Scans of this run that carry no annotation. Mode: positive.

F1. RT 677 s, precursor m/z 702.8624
67.962: 56; 69.097: 59; 90.977: 1000; 144.937: 68; 158.966: 464; 226.955: 695; 362.931: 137; 581.158: 65

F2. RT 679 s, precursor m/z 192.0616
82.015: 49; 86.994: 55; 100.025: 142; 105.004: 80; 110.009: 100; 118.037: 50; 128.019: 1000; 129.022: 125; 130.018: 69; 131.086: 84; 146.030: 212; 147.033: 48; 151.035: 159; 159.117: 131

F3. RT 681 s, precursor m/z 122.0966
122.097: 1000

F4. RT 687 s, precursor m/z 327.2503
63.945: 49; 73.024: 51; 92.118: 97; 95.050: 78; 98.985: 1000; 107.050: 81; 119.028: 51; 285.099: 94; 293.215: 86; 327.251: 559

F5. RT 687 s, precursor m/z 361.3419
50.948: 31; 56.036: 26; 64.004: 31; 84.994: 34; 90.977: 1000; 92.118: 62; 95.914: 31; 101.992: 32; 158.964: 325; 175.214: 39; 212.089: 40; 226.952: 267; 298.278: 238; 299.282: 59

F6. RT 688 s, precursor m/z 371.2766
70.925: 46; 92.116: 129; 178.097: 60; 231.173: 56; 263.880: 68; 371.277: 1000

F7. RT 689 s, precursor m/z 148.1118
64.928: 223; 82.939: 18; 105.954: 66; 123.965: 1000; 124.968: 21; 135.104: 25; 148.112: 257

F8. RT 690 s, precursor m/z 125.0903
83.062: 208; 123.093: 1000; 123.101: 620; 125.091: 481

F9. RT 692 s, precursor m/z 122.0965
122.097: 1000

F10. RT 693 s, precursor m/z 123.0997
83.061: 223; 123.101: 1000

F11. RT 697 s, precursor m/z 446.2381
70.062: 17; 76.950: 18; 90.978: 22; 92.117: 104; 99.045: 1000; 100.049: 44; 113.060: 295; 155.029: 20; 190.922: 19; 226.953: 34

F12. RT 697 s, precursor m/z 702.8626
89.061: 51; 90.978: 1000; 99.916: 44; 119.019: 53; 158.964: 481; 226.952: 840; 294.945: 65; 322.268: 58; 342.721: 57; 362.933: 262; 422.924: 56

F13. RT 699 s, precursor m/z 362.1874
62.025: 19; 89.060: 135; 90.977: 1000; 91.092: 18; 147.080: 520; 148.085: 70; 151.099: 157; 158.964: 412; 197.193: 34; 226.955: 294

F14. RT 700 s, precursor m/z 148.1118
64.928: 221; 82.939: 21; 92.115: 11; 105.954: 72; 122.970: 11; 123.965: 1000; 124.968: 23; 135.104: 30; 148.112: 317

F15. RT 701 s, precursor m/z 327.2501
57.071: 50; 90.978: 42; 92.115: 41; 98.985: 328; 148.035: 35; 169.854: 36; 179.145: 40; 293.213: 106; 325.239: 45; 325.325: 51; 327.250: 1000

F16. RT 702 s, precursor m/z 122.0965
83.062: 5; 122.097: 1000

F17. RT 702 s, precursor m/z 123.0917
83.061: 168; 123.093: 1000

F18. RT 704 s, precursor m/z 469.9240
87.046: 41; 89.060: 826; 90.977: 441; 129.988: 1000; 133.086: 444; 134.091: 40; 158.966: 245; 177.113: 53; 197.978: 171; 226.954: 189; 239.149: 486; 240.156: 53; 265.962: 560; 283.179: 40

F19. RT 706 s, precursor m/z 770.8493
61.084: 45; 67.069: 51; 74.902: 52; 90.977: 1000; 158.964: 550; 226.952: 803; 292.927: 55; 362.932: 208; 430.916: 164; 468.746: 69; 552.029: 68; 658.499: 64

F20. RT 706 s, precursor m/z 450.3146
89.061: 118; 129.070: 123; 131.086: 1000; 132.091: 123; 143.087: 94; 171.117: 156; 197.193: 83; 239.152: 103; 244.129: 95; 258.144: 74; 259.148: 233; 261.164: 228; 287.184: 108; 450.316: 562

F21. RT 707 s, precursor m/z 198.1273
62.983: 88; 74.097: 163; 83.087: 15; 90.977: 1000; 100.076: 57; 129.990: 36; 198.128: 566

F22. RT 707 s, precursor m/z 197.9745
62.983: 62; 74.097: 163; 83.087: 13; 90.977: 1000; 100.076: 65; 129.989: 50; 158.965: 10

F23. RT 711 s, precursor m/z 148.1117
64.928: 208; 82.939: 12; 105.954: 75; 121.968: 10; 123.965: 1000; 124.969: 24; 135.106: 43; 148.112: 436

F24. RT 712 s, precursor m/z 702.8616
89.061: 57; 90.977: 1000; 156.920: 41; 158.964: 455; 226.951: 600; 362.933: 193; 404.926: 51; 430.918: 71; 599.019: 62; 693.877: 56

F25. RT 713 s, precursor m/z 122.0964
83.062: 7; 122.097: 1000

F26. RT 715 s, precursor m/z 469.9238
67.983: 36; 89.056: 75; 89.060: 478; 90.977: 491; 100.109: 42; 129.988: 1000; 133.088: 170; 158.966: 194; 197.977: 164; 226.954: 185; 239.152: 90; 265.962: 477; 283.179: 98

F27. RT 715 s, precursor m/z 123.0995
83.061: 324; 92.118: 65; 123.101: 1000

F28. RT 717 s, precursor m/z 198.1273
62.983: 62; 74.097: 158; 90.977: 1000; 100.076: 54; 113.108: 10; 129.988: 53; 198.128: 644

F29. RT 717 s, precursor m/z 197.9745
62.982: 69; 72.046: 12; 74.097: 159; 90.977: 1000; 92.117: 18; 100.076: 60; 129.989: 56; 176.220: 11

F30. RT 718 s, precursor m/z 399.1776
57.071: 54; 69.046: 22; 71.086: 27; 74.098: 29; 85.102: 19; 92.117: 86; 95.017: 37; 296.264: 47; 296.295: 1000; 297.298: 269; 310.314: 31; 359.221: 22; 397.324: 173; 399.179: 162

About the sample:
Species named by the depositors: Law enforcement seizures, Powder
Extract: methanol
Material: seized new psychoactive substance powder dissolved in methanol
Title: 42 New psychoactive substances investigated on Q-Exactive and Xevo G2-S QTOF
